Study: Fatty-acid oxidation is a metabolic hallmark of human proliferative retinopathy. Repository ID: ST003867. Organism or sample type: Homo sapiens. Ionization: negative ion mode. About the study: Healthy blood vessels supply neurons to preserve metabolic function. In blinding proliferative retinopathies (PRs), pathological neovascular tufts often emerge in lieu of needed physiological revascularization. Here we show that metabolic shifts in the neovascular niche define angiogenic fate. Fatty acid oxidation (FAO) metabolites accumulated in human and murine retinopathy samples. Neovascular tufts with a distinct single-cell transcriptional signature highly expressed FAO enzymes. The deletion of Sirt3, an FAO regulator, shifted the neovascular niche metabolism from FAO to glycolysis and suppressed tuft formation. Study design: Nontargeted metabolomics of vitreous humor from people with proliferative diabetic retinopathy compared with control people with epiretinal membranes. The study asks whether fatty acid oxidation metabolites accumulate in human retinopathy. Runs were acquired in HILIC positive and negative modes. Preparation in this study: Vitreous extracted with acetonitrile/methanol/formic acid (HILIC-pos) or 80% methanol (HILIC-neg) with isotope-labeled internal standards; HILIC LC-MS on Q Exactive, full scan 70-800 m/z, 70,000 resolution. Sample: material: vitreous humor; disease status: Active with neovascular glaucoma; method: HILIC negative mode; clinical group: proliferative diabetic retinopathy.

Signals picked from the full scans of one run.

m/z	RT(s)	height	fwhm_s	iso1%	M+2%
259.816	236	1.5e5	2	-	-
468.327	236	1.2e6	3	32	-
322.856	236	3.9e5	3	-	-
258.997	236	3.4e5	3	-	-
163.025	236	2.3e5	2	-	-
324.853	236	2.0e5	3	-	-
242.176	236	1.9e5	2	-	-
250.036	236	1.4e5	1	-	-
205.017	237	7.7e5	3	-	-
254.080	237	6.9e5	3	-	-
444.674	237	5.6e5	3	-	-
386.716	237	4.9e5	6	-	-
264.897	237	3.4e5	3	-	-
562.590	237	2.7e5	2	-	-
87.009	237	1.4e6	7	-	-
326.760	237	1.3e6	6	-	-
136.878	237	4.2e5	3	-	-
502.632	237	3.9e5	3	-	-
178.051	237	3.2e5	3	-	-
560.593	237	2.9e5	4	-	-
463.265	237	1.5e5	2	-	-
272.795	237	1.1e6	15	-	-
500.636	237	4.4e5	3	-	-
138.875	237	3.7e5	3	-	-
274.792	237	2.3e5	4	-	-
125.001	237	2.1e5	4	-	-
324.763	237	6.4e5	5	-	-
446.672	237	4.0e5	5	-	-
504.630	237	2.9e5	3	-	-
388.713	237	2.8e5	4	-	-
94.922	237	2.5e5	2	-	-
224.947	237	2.5e5	3	-	-
506.627	237	2.3e5	2	-	-
558.596	237	2.3e5	3	-	-
440.680	237	2.2e5	2	-	-
247.014	237	1.6e5	2	-	-
328.757	238	1.1e6	5	-	-
129.019	238	6.7e5	3	-	-
71.014	238	4.5e5	5	-	-
330.754	238	4.3e5	5	-	-
442.677	238	4.2e5	4	-	-
382.721	238	2.5e5	4	-	-
212.839	238	1.2e6	15	-	-
384.719	238	5.5e5	5	-	-
666.980	238	2.5e5	2	-	-
117.056	239	3.3e5	2	-	-
315.002	239	3.0e5	2	-	-
83.657	239	1.7e5	4	-	-
85.361	239	2.5e5	4	-	-
99.009	239	2.3e5	3	-	-
240.984	239	4.8e5	5	-	-
190.072	239	1.9e5	2	-	-
82.030	240	9.7e5	4	-	-
214.836	240	3.2e5	4	-	-
100.040	240	1.9e5	2	-	-
195.033	240	5.7e5	3	-	-
227.968	240	4.9e5	5	-	-
150.023	240	4.7e5	5	-	-
228.965	240	4.1e5	4	-	-
115.021	240	2.5e5	2	-	-
337.096	240	2.5e5	1	-	-
161.046	240	2.1e5	2	-	-
177.023	240	1.9e5	2	-	-
94.927	240	1.0e6	2	-	-
270.975	240	4.8e5	8	-	-
83.014	240	4.0e5	4	-	-
111.009	240	3.3e5	3	-	-
263.845	240	2.2e5	4	-	-
429.090	240	2.1e5	3	-	-
488.287	240	2.0e5	1	-	-
200.556	240	1.5e5	1	-	-
244.762	240	1.4e5	2	-	-
376.967	240	9.0e5	5	-	-
143.035	240	7.8e5	4	-	-
415.074	240	4.2e5	3	-	-
311.893	240	2.3e5	8	-	-
206.935	240	2.1e5	2	-	-
85.029	240	1.9e5	3	-	-
526.965	240	1.8e5	2	-	-
129.019	241	1.4e6	4	-	-
147.030	241	4.6e5	4	-	-
130.981	241	2.3e5	4	-	-
236.572	241	2.0e5	2	-	-
307.049	241	1.5e5	1	-	-
305.945	241	6.2e5	4	-	-
318.962	241	5.0e5	4	-	-
306.943	241	4.2e5	3	-	-
149.991	241	2.9e5	3	-	-
358.957	241	1.5e5	2	-	-
184.968	241	1.4e5	3	-	-
188.363	241	1.4e5	2	-	-
286.935	241	8.0e5	4	-	-
154.947	241	7.3e5	2	-	-
377.968	241	2.0e5	2	-	-
203.067	241	1.5e5	2	-	-
132.996	241	1.4e5	2	-	-
385.125	241	1.4e5	5	-	-
269.979	241	1.3e5	4	-	-
210.939	241	1.3e5	3	-	-
325.042	241	1.3e5	2	-	-
287.935	241	1.3e5	4	-	-
140.976	242	1.2e6	3	-	-
142.973	242	9.9e5	3	-	-
322.957	242	1.9e5	3	-	-
440.681	242	1.4e5	2	-	-
366.895	242	1.3e5	3	-	-
341.001	242	1.3e6	3	11	-
90.896	242	2.7e5	4	-	-
87.210	242	2.7e5	3	-	-
99.227	242	2.4e5	3	-	-
378.929	242	2.0e5	5	-	-
260.887	242	2.0e5	3	-	-
163.007	242	1.8e5	2	-	-
228.972	242	1.5e5	3	-	-
244.979	242	1.2e5	5	-	-
146.046	242	1.3e6	4	-	-
310.902	242	7.4e5	5	19	18
145.062	242	2.5e5	13	-	-
366.909	242	2.5e5	3	-	-
156.878	242	2.4e5	10	-	-
132.899	242	1.4e5	3	-	-
292.892	242	7.3e5	5	-	-
365.912	242	4.6e5	3	-	-
187.072	242	4.0e5	6	-	-
207.884	242	2.4e5	9	-	-
370.869	242	2.0e5	4	-	-
255.932	242	1.8e5	5	-	-
148.864	242	1.5e5	3	-	-
195.976	243	8.6e5	6	-	-
123.949	243	5.3e5	6	-	-
418.978	243	1.8e5	2	-	-
333.440	243	1.5e5	1	-	-
472.900	243	1.4e5	2	-	-
261.849	243	1.2e5	8	-	-
140.976	243	1.5e6	1	-	-
154.947	243	1.3e6	2	-	-
70.946	243	9.2e5	4	-	-
89.970	243	7.2e5	6	-	-
198.935	243	5.9e5	7	-	-
205.887	243	4.9e5	8	-	-
248.979	243	1.9e5	4	-	-
116.974	243	1.5e5	5	-	-
331.961	243	1.4e5	1	-	-
301.983	243	1.4e5	3	-	-
360.940	243	1.3e5	1	-	-
72.943	243	9.8e5	7	-	-
253.935	243	2.6e5	4	-	-
258.890	243	2.3e5	9	-	-
74.940	243	2.0e5	6	-	-
142.973	243	1.4e6	4	-	-
87.973	243	9.1e5	6	-	-
197.973	243	3.8e5	6	-	-
202.929	243	3.6e5	7	-	-
108.920	243	2.0e5	4	-	-
127.943	243	2.0e5	4	-	-
147.928	243	1.9e5	3	-	-
106.923	243	1.8e5	5	-	-
145.931	243	1.7e5	5	-	-
193.979	244	6.8e5	6	-	-
130.902	244	3.7e5	7	-	-
308.935	244	2.2e5	5	-	-
313.891	244	1.7e5	5	-	-
103.040	244	1.6e6	2	7	-
125.946	244	4.3e5	6	-	-
334.438	244	1.6e5	2	-	-
361.938	244	1.6e5	3	-	-
212.064	244	1.5e5	2	-	-
414.941	244	1.5e5	2	-	-
300.040	244	1.3e5	2	-	-
200.932	244	7.3e5	6	-	-
128.905	244	4.1e5	6	-	-
146.867	244	2.8e5	9	-	-
306.938	244	2.6e5	3	-	-
251.938	244	1.4e5	4	-	-
262.060	244	1.4e5	2	-	-
152.996	244	5.3e5	5	-	-
144.970	244	4.4e5	6	-	-
203.890	244	3.6e5	9	-	-
292.946	244	3.1e5	6	-	-
73.029	244	2.7e5	8	-	-
310.912	244	1.9e5	4	-	-
168.963	244	1.9e5	5	-	-
359.941	244	1.8e5	2	-	-
265.842	244	1.4e5	6	-	-
133.051	245	3.0e5	6	-	-
270.898	245	2.2e5	7	-	-
90.993	245	2.0e5	4	-	-
256.893	245	1.6e5	4	-	-
467.945	245	1.4e5	3	-	-
149.046	245	3.2e5	8	-	-
173.958	245	6.5e5	8	-	-
128.892	245	7.4e5	10	-	-
214.969	245	6.8e5	5	-	-
174.955	245	4.8e5	7	-	-
233.924	245	4.8e5	8	11	-
127.001	245	4.5e5	4	-	-
258.921	245	4.2e5	7	-	-
234.921	245	3.7e5	8	-	-
246.940	245	3.3e5	6	-	-
155.947	245	2.2e5	6	-	-
268.901	246	4.7e5	8	-	-
132.886	246	4.1e5	11	-	-
363.418	246	1.3e5	4	-	-
90.028	246	1.2e6	2	-	-
186.974	246	1.1e6	6	-	-
217.083	246	9.3e5	6	-	-
116.035	246	6.8e5	6	-	-
444.242	246	3.9e5	9	-	-
330.919	246	3.5e5	6	30	38
463.265	246	2.2e5	8	-	-
336.899	246	1.3e5	2	-	-
501.299	246	1.3e5	4	-	-
92.931	246	5.9e5	4	-	-
92.926	246	5.0e5	3	-	-
94.928	246	3.8e5	3	-	-
312.909	246	3.5e5	6	-	-
192.921	246	2.6e5	5	-	-
117.056	246	2.1e5	7	-	-
276.932	246	2.1e5	5	-	-
419.210	246	1.6e5	5	-	-
208.944	246	1.5e5	5	-	-
314.906	246	1.4e5	6	-	-
472.254	246	1.4e5	6	-	-
251.945	246	1.3e5	3	-	-
530.326	246	1.3e5	5	-	-
328.923	247	1.4e5	4	-	-
250.945	247	9.1e5	5	-	-
74.025	247	4.8e5	6	-	-
156.944	247	1.5e5	4	-	-
84.045	247	1.5e5	5	-	-
446.239	247	1.3e5	4	-	-
329.923	247	1.2e5	1	-	-
137.413	247	1.2e5	4	-	-
252.942	247	4.6e5	5	-	-
198.954	247	2.8e5	7	-	-
163.061	247	1.4e5	4	-	-
164.072	247	1.3e5	6	-	-
190.924	247	6.0e5	5	-	-
98.025	247	1.9e5	6	-	-
325.019	248	6.2e5	8	-	-
144.870	248	2.8e5	8	-	-
155.002	248	2.7e5	2	-	-
210.939	248	2.5e5	5	-	-
313.908	248	1.4e5	1	-	-
253.020	248	1.4e5	2	-	-
212.936	248	1.3e5	4	-	-
130.889	248	1.1e6	9	12	-
248.040	248	5.2e5	7	-	-
147.049	248	3.1e5	6	-	-
468.242	248	1.6e5	2	-	-
229.030	248	1.5e5	3	-	-
127.001	248	1.1e6	3	-	-
339.034	248	3.6e5	9	-	-
327.015	248	2.3e5	8	-	-
292.140	248	1.8e5	3	-	-
277.052	248	1.4e5	1	-	-
70.289	248	1.3e5	3	-	-
212.083	248	2.7e5	4	-	-
212.064	248	2.0e5	5	-	-
216.036	248	1.3e5	4	-	-
102.957	249	1.8e5	4	-	-
128.892	249	8.2e5	2	16	-
288.909	249	1.1e6	7	-	-
211.931	249	7.9e5	7	-	-
217.030	249	5.7e5	8	-	-
212.928	249	5.0e5	7	-	-
287.911	249	4.0e5	8	-	-
224.947	249	3.0e5	3	-	-
130.957	249	2.7e5	6	-	-
289.908	249	1.8e5	1	-	-
300.928	249	1.7e5	3	-	-
388.713	249	1.5e5	6	-	-
141.011	249	8.3e5	2	-	-
141.008	249	2.9e5	6	-	-
364.889	249	2.0e5	1	-	-
132.954	249	1.4e5	2	-	-
290.906	249	1.4e5	1	-	-
130.087	250	2.7e5	7	-	-
100.497	250	1.8e5	4	-	-
560.592	250	1.5e5	3	-	-
250.037	250	1.4e5	6	-	-
96.970	250	4.5e5	3	-	-
141.007	250	2.5e5	2	-	-
251.035	250	2.2e5	6	-	-
98.967	250	2.0e5	2	-	-
215.033	250	1.6e6	8	-	-
173.009	250	1.4e6	5	8	-
179.056	250	1.3e6	3	9	-
145.014	250	1.3e6	2	8	-
160.842	250	1.0e6	17	-	-
136.892	250	5.7e5	2	-	-
173.057	250	4.4e5	2	-	-
470.257	250	4.1e5	9	-	-
164.836	250	3.7e5	7	-	-
176.056	250	3.5e5	4	-	-
71.014	250	2.7e5	4	-	-
513.299	250	2.4e5	12	-	-
130.996	250	2.2e5	6	-	-
500.636	250	1.9e5	5	-	-
345.089	250	1.8e5	2	-	-
192.959	250	1.8e5	7	-	-
174.041	250	1.6e5	6	-	-
259.041	250	1.5e5	4	-	-
562.590	250	1.5e5	2	-	-
293.176	250	1.3e5	1	-	-
197.808	250	1.0e6	3	-	-
162.839	250	9.7e5	16	-	-
195.811	250	7.3e5	4	-	-
101.024	250	6.9e5	3	-	-
292.845	250	3.1e5	3	-	-
147.030	250	3.0e5	3	-	-
135.895	250	2.5e5	2	-	-
221.067	250	2.4e5	2	-	-
274.052	250	2.2e5	4	-	-
341.032	250	2.0e5	2	-	-
167.837	250	2.0e5	2	-	-
169.834	250	1.8e5	2	-	-
132.868	250	1.8e5	6	-	-
242.176	250	1.5e5	4	-	-
248.838	250	1.2e5	2	-	-
142.998	250	1.2e5	2	-	-
278.125	250	1.2e5	1	-	-
85.029	251	8.6e5	3	-	-
199.805	251	5.3e5	3	-	-
290.848	251	2.4e5	3	-	-
294.843	251	1.7e5	3	-	-
214.079	251	1.7e5	5	-	-
207.051	251	1.7e5	2	-	-
174.931	251	3.8e5	3	-	-
117.976	251	3.7e5	6	-	-
314.893	251	3.1e5	3	-	-
340.935	251	3.0e5	3	-	-
294.994	251	3.0e5	1	-	-
234.887	251	2.6e5	3	-	-
219.845	251	2.0e5	2	-	-
318.887	251	1.6e5	2	-	-
398.894	251	1.5e5	2	-	-
249.977	251	1.4e5	3	-	-
256.934	251	4.6e5	3	-	-
316.890	251	3.5e5	3	-	-
176.928	251	2.3e5	3	-	-
288.909	252	1.1e6	1	-	-
94.981	252	1.1e6	1	-	-
327.015	252	2.2e5	1	-	-
274.879	252	1.3e5	2	-	-
250.835	252	1.3e5	2	-	-
141.011	252	1.3e6	3	-	-
154.947	252	1.2e6	1	-	-
108.996	252	8.4e5	1	-	-
222.950	252	8.3e5	1	-	-
173.958	252	5.4e5	1	-	-
174.955	252	4.4e5	1	-	-
258.931	252	3.4e5	4	-	-
196.994	252	2.6e5	1	-	-
188.971	252	2.2e5	1	-	-
74.962	252	1.5e5	3	-	-
280.979	252	1.3e6	4	8	-
198.976	252	1.0e6	5	6	-
263.054	252	1.0e6	10	10	-
338.938	252	5.6e5	3	-	-
115.040	252	4.9e5	6	-	-
76.970	252	4.3e5	2	-	-
301.096	252	4.2e5	1	-	-
285.047	252	4.0e5	1	-	-
253.021	252	3.5e5	1	-	-
168.963	252	2.9e5	2	-	-
187.973	252	2.8e5	1	-	-
322.968	252	1.3e5	3	-	-
320.971	252	3.4e5	4	-	-
315.112	252	2.5e5	2	-	-
420.940	252	2.3e5	3	-	-
262.061	252	2.0e5	2	-	-
422.938	252	1.7e5	2	-	-
283.264	252	1.6e5	3	-	-
541.338	253	3.5e5	2	-	-
275.072	253	2.6e5	2	-	-
529.294	253	2.1e5	3	-	-
296.927	253	2.0e5	3	-	-
515.323	253	1.9e5	1	-	-
148.980	253	1.7e5	2	-	-
530.326	253	1.6e5	2	-	-
446.982	253	1.5e5	2	-	-
555.356	253	1.4e5	2	-	-
484.273	253	1.3e5	2	-	-
487.284	253	1.2e6	3	27	50
362.982	253	1.1e6	4	9	32
282.976	253	4.8e5	4	-	-
100.934	253	3.5e5	30	-	-
201.038	253	3.0e5	1	-	-
116.975	253	2.4e5	2	-	-
419.210	253	1.9e5	3	-	-
238.968	253	1.6e5	3	-	-
104.954	253	1.6e5	4	-	-
503.279	253	6.3e5	3	30	37
501.299	253	4.8e5	3	32	41
444.985	253	4.2e5	4	-	-
102.957	253	3.3e5	6	-	-
200.973	253	3.3e5	4	-	-
526.988	253	2.4e5	3	-	-
402.975	253	2.2e5	3	-	-
